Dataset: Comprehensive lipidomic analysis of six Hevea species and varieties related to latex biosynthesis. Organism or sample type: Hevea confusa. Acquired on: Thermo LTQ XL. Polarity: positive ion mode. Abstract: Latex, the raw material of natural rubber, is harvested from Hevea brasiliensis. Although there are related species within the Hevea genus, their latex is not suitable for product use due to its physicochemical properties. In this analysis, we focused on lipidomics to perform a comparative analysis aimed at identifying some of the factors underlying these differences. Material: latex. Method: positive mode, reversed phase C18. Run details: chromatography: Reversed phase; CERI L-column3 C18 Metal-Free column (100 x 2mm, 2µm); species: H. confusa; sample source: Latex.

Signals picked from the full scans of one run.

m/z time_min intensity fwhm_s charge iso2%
281.1 12.13 4.2e3 12 - -
745.3 12.13 3.3e3 17 - -
341.1 12.14 6.7e3 4 - -
401.1 12.14 4.2e3 134 - -
297.1 12.14 2.9e3 8 - -
762.4 12.16 3.4e3 46 - -
349.2 12.16 2.3e3 12 - -
310.3 12.25 2.6e3 11 - -
429.1 12.27 6.2e3 112 - -
1011.0 12.27 3.9e3 13 - -
512.5 12.27 2.7e3 7 - -
297.1 12.27 2.6e3 6 - -
580.6 12.31 3.4e3 33 - -
1010.5 12.32 8.1e3 27 - -
753.4 12.32 5.8e3 14 1 -
519.2 12.32 3.6e3 15 - -
1007.8 12.32 2.9e3 8 - -
368.4 12.32 2.8e3 12 - -
341.1 12.34 7.2e3 5 - -
485.4 12.35 5.1e3 19 - -
368.4 12.36 2.7e3 4 - -
737.2 12.36 2.5e3 10 - -
1006.8 12.39 3.7e3 26 - -
209.1 12.39 2.9e3 18 - -
249.1 12.39 2.4e3 10 - -
427.1 12.39 1.7e3 11 - -
519.2 12.40 2.4e3 14 - -
203.1 12.41 2.1e3 17 - -
209.1 12.44 2.8e3 14 - -
639.2 12.48 3.1e3 26 - -
1146.6 12.48 2.8e3 42 - -
1135.0 12.51 4.0e3 18 - -
883.3 12.52 2.2e3 7 - -
687.2 12.54 4.4e3 37 - -
745.3 12.54 3.8e3 49 - -
331.2 12.54 2.6e3 18 - -
1134.5 12.55 4.2e3 5 - -
487.3 12.55 2.7e3 66 - -
1010.4 12.56 5.1e3 8 - -
359.0 12.58 5.4e3 22 - -
485.4 12.58 3.7e3 22 - -
341.1 12.59 6.8e3 14 - -
357.1 12.59 2.3e3 5 - -
430.1 12.59 2.0e3 13 - -
519.2 12.60 3.6e3 8 - -
297.1 12.60 3.0e3 43 - -
737.2 12.61 2.7e3 9 - -
223.1 12.66 8.4e3 109 1 23
299.1 12.66 5.3e3 15 - -
372.1 12.66 2.3e3 21 - -
519.2 12.67 2.9e3 9 - -
373.1 12.70 1.9e3 21 - -
311.3 12.73 2.7e3 42 - -
584.5 12.78 8.1e3 11 1 -
790.4 12.78 4.2e3 66 - -
219.2 12.78 3.5e3 58 - -
717.2 12.78 2.0e3 14 - -
205.2 12.78 1.4e3 9 - -
1259.6 12.81 8.3e3 28 1 -
281.1 12.83 3.8e3 54 - -
310.3 12.85 6.1e3 10 - -
331.2 12.85 3.1e3 4 - -
737.2 12.85 3.1e3 7 - -
519.1 12.85 2.1e3 31 - -
359.0 12.86 5.2e3 30 - -
1259.1 12.86 3.8e3 13 - -
534.6 12.93 3.7e3 31 - -
415.1 12.98 3.8e3 49 - -
225.0 12.98 3.2e3 23 - -
231.1 13.01 2.6e3 30 - -
751.6 13.11 8.8e3 10 - -
560.6 13.11 3.6e3 31 - -
639.2 13.11 2.9e3 24 - -
865.2 13.15 4.4e3 14 - -
1260.6 13.15 2.6e3 14 - -
429.1 13.20 6.2e3 41 - -
716.5 13.20 4.0e3 14 - -
483.4 13.20 3.1e3 19 - -
693.5 13.23 6.4e3 15 - -
225.0 13.23 2.8e3 9 - -
687.2 13.23 2.7e3 11 - -
281.1 13.29 3.2e3 6 - -
565.3 13.29 3.1e3 10 - -
416.0 13.29 2.3e3 10 - -
1129.9 13.32 6.1e3 221 - -
297.1 13.32 3.3e3 29 - -
341.1 13.34 5.6e3 8 - -
221.1 13.35 4.1e3 7 - -
867.6 13.35 2.9e3 6 - -
427.1 13.35 1.8e3 11 - -
519.2 13.36 2.9e3 37 - -
356.1 13.36 2.7e3 6 - -
745.3 13.39 3.3e3 52 - -
357.1 13.39 1.9e3 4 - -
219.2 13.42 3.8e3 34 - -
429.1 13.45 7.1e3 75 - -
225.0 13.45 3.4e3 15 - -
341.1 13.48 6.2e3 16 - -
221.0 13.55 3.0e3 14 - -
211.1 13.55 1.2e3 15 - -
393.3 13.63 7.6e3 11 - -
487.3 13.63 2.3e3 5 - -
371.1 13.66 8.6e3 86 - -
639.2 13.69 2.6e3 11 - -
519.2 13.70 3.1e3 15 - -
978.7 13.74 5.9e3 13 1 -
950.6 13.74 5.4e3 11 - -
756.5 13.74 4.5e3 5 - -
784.5 13.74 4.2e3 13 - -
221.1 13.74 4.1e3 15 - -
411.3 13.74 2.4e3 14 - -
227.1 13.74 1.8e3 15 - -
359.0 13.85 6.3e3 79 - -
281.0 13.85 5.1e3 142 - -
356.1 13.85 3.2e3 9 - -
717.2 13.85 3.0e3 15 - -
1020.8 13.88 4.6e3 18 1 -
297.1 13.88 3.6e3 37 - -
341.1 13.89 5.4e3 9 - -
946.7 13.89 2.2e3 9 - -
639.2 13.92 3.1e3 20 - -
203.1 13.92 2.5e3 7 - -
209.1 13.94 4.2e3 10 - -
487.3 13.94 2.5e3 7 - -
716.2 13.96 9.0e3 216 - -
532.4 13.96 3.9e3 8 - -
519.2 13.96 3.5e3 11 - -
902.7 13.96 3.1e3 20 - -
219.2 14.00 3.0e3 22 - -
349.2 14.00 2.4e3 10 - -
313.3 14.01 2.3e3 13 - -
341.1 14.02 6.2e3 13 - -
209.1 14.02 4.6e3 82 - -
281.1 14.02 4.1e3 59 - -
519.2 14.02 2.8e3 13 - -
1002.7 14.04 3.6e3 9 - -
467.3 14.04 3.5e3 20 - -
790.4 14.05 3.8e3 100 - -
791.2 14.05 3.7e3 162 - -
562.6 14.05 3.2e3 27 - -
299.1 14.10 7.0e3 165 - -
687.2 14.10 3.3e3 47 - -
858.7 14.10 2.5e3 6 - -
1003.3 14.16 2.7e3 10 - -
1146.6 14.18 3.1e3 107 - -
1202.8 14.18 2.0e3 8 - -
883.3 14.19 2.2e3 8 - -
340.3 14.20 3.1e3 14 - -
221.1 14.22 3.2e3 43 - -
312.3 14.22 3.1e3 12 - -
960.8 14.22 2.6e3 8 - -
341.1 14.23 5.4e3 5 - -
419.3 14.25 3.9e3 6 - -
338.3 14.27 6.3e3 23 - -
519.2 14.28 3.5e3 31 - -
297.1 14.28 3.2e3 6 - -
767.3 14.28 2.0e3 6 - -
1163.6 14.30 1.9e3 6 - -
341.1 14.31 5.8e3 18 - -
225.0 14.32 2.9e3 51 - -
339.4 14.32 2.6e3 8 - -
397.4 14.47 4.3e3 9 - -
219.2 14.47 3.9e3 16 - -
313.3 14.56 3.0e3 39 - -
1011.5 14.58 5.2e3 28 - -
532.4 14.58 3.4e3 26 - -
409.3 14.58 2.8e3 3 - -
1216.8 14.58 2.4e3 20 - -
431.1 14.58 2.2e3 10 - -
792.3 14.58 1.8e3 7 - -
328.2 14.59 2.3e3 10 - -
1016.7 14.64 3.2e3 20 - -
331.2 14.64 2.6e3 29 - -
223.1 14.65 6.0e3 78 - -
737.2 14.65 4.1e3 160 - -
687.2 14.65 3.0e3 23 - -
327.2 14.66 6.8e3 14 - -
497.2 14.66 3.8e3 51 - -
613.5 14.67 3.2e3 4 - -
281.1 14.69 4.8e3 92 - -
221.1 14.69 3.6e3 7 - -
340.3 14.69 3.2e3 5 - -
430.1 14.69 2.0e3 14 - -
341.1 14.70 6.6e3 22 - -
698.2 14.70 5.1e3 139 - -
612.5 14.72 7.0e3 10 - -
340.3 14.75 7.2e3 10 - -
554.4 14.75 6.7e3 13 - -
939.6 14.82 8.7e3 12 - -
487.3 14.82 2.1e3 13 - -
599.4 14.89 8.6e3 19 - -
429.1 14.89 6.3e3 221 - -
401.1 14.89 3.2e3 52 - -
678.4 14.89 2.9e3 21 - -
441.3 14.89 2.7e3 38 - -
519.2 14.95 4.1e3 57 - -
231.2 14.95 3.4e3 40 - -
315.3 15.01 3.3e3 58 - -
297.1 15.01 2.9e3 89 - -
595.2 15.06 6.2e3 226 - -
653.4 15.06 4.4e3 7 - -
519.4 15.06 3.5e3 14 - -
331.2 15.06 2.9e3 7 - -
762.3 15.09 4.0e3 107 - -
372.1 15.09 2.1e3 41 - -
349.2 15.10 2.1e3 15 - -
503.1 15.12 5.5e3 128 - -
687.2 15.13 2.5e3 37 - -
639.2 15.13 2.2e3 47 - -
837.6 15.23 6.4e3 14 1 -
203.1 15.23 5.4e3 12 - -
205.1 15.23 5.0e3 20 - -
224.1 15.23 5.0e3 20 - -
430.1 15.23 3.0e3 17 - -
1003.3 15.23 2.3e3 20 - -
421.3 15.23 2.1e3 21 - -
249.1 15.23 1.9e3 27 - -
341.1 15.30 6.7e3 20 - -
801.6 15.37 6.5e3 17 - -
313.3 15.44 3.7e3 76 - -
209.1 15.47 3.5e3 20 - -
851.6 15.52 8.6e3 14 1 -
221.1 15.52 3.8e3 70 - -
225.1 15.52 3.0e3 42 - -
871.5 15.60 9.1e3 15 1 -
916.5 15.60 5.0e3 12 - -
647.4 15.60 4.6e3 22 - -
710.5 15.60 4.3e3 12 - -
519.2 15.60 3.9e3 22 - -
790.4 15.64 4.1e3 14 - -
519.4 15.67 8.2e3 7 1 -
670.5 15.67 7.4e3 8 1 -
385.3 15.67 5.8e3 12 - -
1146.6 15.67 2.5e3 66 - -
341.1 15.70 5.9e3 12 - -
401.1 15.70 4.4e3 76 - -
780.6 15.73 3.8e3 7 - -
962.6 15.76 3.5e3 13 - -
639.2 15.76 3.0e3 17 - -
767.3 15.76 2.4e3 37 - -
687.2 15.81 3.5e3 44 - -
696.5 15.88 7.1e3 13 - -
411.3 15.88 5.8e3 15 - -
597.5 15.98 9.1e3 7 1 -
717.4 15.98 3.7e3 13 - -
341.1 15.99 7.2e3 20 - -
596.2 15.99 3.1e3 27 - -
990.7 15.99 2.4e3 10 - -
1209.8 16.00 3.3e3 13 - -
597.5 16.05 8.7e3 14 1 -
532.3 16.05 2.8e3 14 - -
808.6 16.05 1.9e3 9 - -
373.1 16.05 1.8e3 11 - -
371.1 16.12 8.9e3 104 - -
487.3 16.12 2.9e3 13 - -
991.6 16.15 5.9e3 13 - -
445.1 16.15 4.9e3 48 - -
221.1 16.15 3.0e3 17 - -
716.2 16.16 8.3e3 57 - -
356.1 16.16 3.4e3 21 - -
209.1 16.16 3.1e3 7 - -
883.2 16.18 4.0e3 94 - -
327.2 16.19 5.4e3 19 - -
790.4 16.19 3.9e3 58 - -
870.7 16.19 2.2e3 10 - -
547.5 16.20 6.2e3 7 - -
427.3 16.20 5.2e3 8 - -
737.2 16.20 3.2e3 44 - -
907.6 16.22 4.3e3 19 - -
1146.6 16.22 3.1e3 35 - -
858.5 16.23 7.2e3 13 1 -
249.1 16.23 2.9e3 30 - -
886.5 16.26 8.0e3 14 1 -
597.5 16.26 4.2e3 17 - -
752.6 16.26 4.1e3 15 - -
667.4 16.26 3.6e3 23 - -
547.5 16.29 7.5e3 12 1 -
219.2 16.29 3.8e3 19 - -
313.3 16.29 2.0e3 14 - -
534.5 16.33 4.9e3 11 - -
503.1 16.33 4.9e3 102 - -
696.5 16.39 9.0e3 21 1 -
281.1 16.39 3.3e3 76 - -
349.2 16.39 2.9e3 13 - -
297.1 16.39 2.3e3 17 - -
413.3 16.39 1.8e3 18 - -
1154.7 16.44 7.4e3 15 - -
810.6 16.44 7.3e3 11 1 -
725.5 16.44 4.5e3 43 - -
681.5 16.44 3.2e3 5 - -
767.3 16.44 3.1e3 38 - -
547.5 16.45 5.3e3 5 - -
726.5 16.45 3.5e3 11 - -
209.1 16.47 4.1e3 103 - -
327.2 16.47 4.0e3 15 - -
231.1 16.47 2.3e3 23 - -
756.6 16.47 1.9e3 11 - -
299.1 16.48 6.0e3 66 - -
737.2 16.48 3.2e3 17 - -
937.6 16.51 3.2e3 32 - -
531.4 16.58 5.7e3 15 - -
617.5 16.65 7.3e3 25 - -
986.7 16.65 4.8e3 14 - -
532.4 16.65 4.2e3 30 - -
852.5 16.65 2.5e3 16 - -
573.5 16.71 7.2e3 31 1 -
1208.8 16.78 7.3e3 21 1 -
359.0 16.78 5.4e3 201 - -
838.6 16.85 6.8e3 17 1 -
281.1 16.85 3.4e3 115 - -
662.5 16.92 6.5e3 25 1 -
742.4 16.92 5.7e3 37 - -
735.4 16.92 5.6e3 33 - -
757.4 16.92 3.6e3 29 - -
693.4 16.92 2.5e3 33 - -
294.2 16.92 1.4e3 33 - -
681.4 16.99 4.5e3 17 - -
884.3 16.99 3.7e3 97 - -
569.3 17.06 7.5e3 29 - -
547.4 17.06 6.7e3 43 - -
909.6 17.06 6.4e3 25 - -
687.2 17.06 2.8e3 64 - -
371.1 17.13 9.1e3 111 - -
993.6 17.13 6.9e3 16 - -
401.1 17.13 4.0e3 49 - -
670.5 17.19 2.1e3 33 - -
727.5 17.26 6.9e3 29 - -
519.2 17.26 3.9e3 105 - -
503.1 17.33 5.1e3 175 - -
313.3 17.40 4.6e3 20 - -
341.1 17.47 5.8e3 20 - -
1003.3 17.47 3.6e3 66 - -
221.1 17.47 3.4e3 131 - -
619.5 17.53 9.1e3 16 - -
791.5 17.60 4.2e3 12 - -
337.3 17.74 8.9e3 33 - -
717.4 17.74 7.5e3 20 1 -
780.5 17.74 5.8e3 20 - -
532.4 17.74 4.3e3 49 - -
863.4 17.74 3.8e3 24 - -
833.5 17.81 8.9e3 16 - -
759.5 17.81 8.8e3 45 - -
544.5 17.81 4.0e3 24 - -
639.2 17.81 3.3e3 150 - -
841.4 17.87 5.4e3 20 - -
225.0 17.87 2.6e3 24 - -
341.1 17.94 8.2e3 33 - -
299.1 17.94 5.1e3 126 - -
401.1 17.94 3.7e3 45 - -
416.0 17.94 2.1e3 25 - -
687.2 18.01 3.5e3 102 - -
911.6 18.15 6.7e3 29 - -
696.6 18.21 6.4e3 29 - -
225.0 18.21 2.7e3 20 - -
1004.3 18.28 4.0e3 24 - -
807.2 18.35 5.5e3 130 - -
209.1 18.35 4.2e3 53 - -
884.3 18.35 3.5e3 20 - -
1028.6 18.42 8.9e3 16 - -
249.1 18.55 3.2e3 37 - -
371.1 18.69 8.7e3 81 - -
359.0 18.69 6.1e3 102 - -
503.1 18.69 5.8e3 102 - -
842.6 18.76 8.3e3 36 1 -
487.3 18.76 2.7e3 36 - -
1259.6 18.89 6.1e3 65 - -
865.4 18.89 5.7e3 24 - -
745.3 18.89 5.3e3 194 - -
830.4 18.89 4.8e3 20 - -
421.3 18.89 4.2e3 32 - -
835.5 18.89 4.1e3 24 - -
1004.3 19.02 3.1e3 45 - -
767.4 19.09 5.7e3 20 - -
913.7 19.09 4.0e3 24 - -
751.4 19.16 7.8e3 16 - -
519.2 19.16 3.5e3 37 - -
331.2 19.16 3.5e3 45 - -
813.3 19.16 2.5e3 41 - -
578.5 19.23 4.7e3 16 - -
698.5 19.23 2.6e3 20 - -
1003.3 19.30 5.0e3 106 - -
591.5 19.30 3.4e3 24 - -
808.2 19.30 3.2e3 33 - -
341.1 19.36 6.8e3 28 - -
884.3 19.36 4.1e3 49 - -
1010.5 19.57 8.6e3 208 - -
807.2 19.57 7.1e3 69 - -
415.0 19.75 9.2e3 51 - -
663.0 19.75 8.7e3 14 - -
814.5 19.75 7.7e3 30 - -
337.3 19.81 8.7e3 22 - -
371.1 20.07 6.5e3 44 - -
747.6 20.07 4.3e3 101 - -
299.1 20.14 6.1e3 64 - -
745.5 20.14 4.7e3 32 - -
356.1 20.14 3.4e3 36 - -
684.2 20.21 8.7e3 28 - -
401.1 20.21 5.5e3 44 - -
607.6 20.21 5.4e3 20 - -
221.1 20.21 5.1e3 36 - -
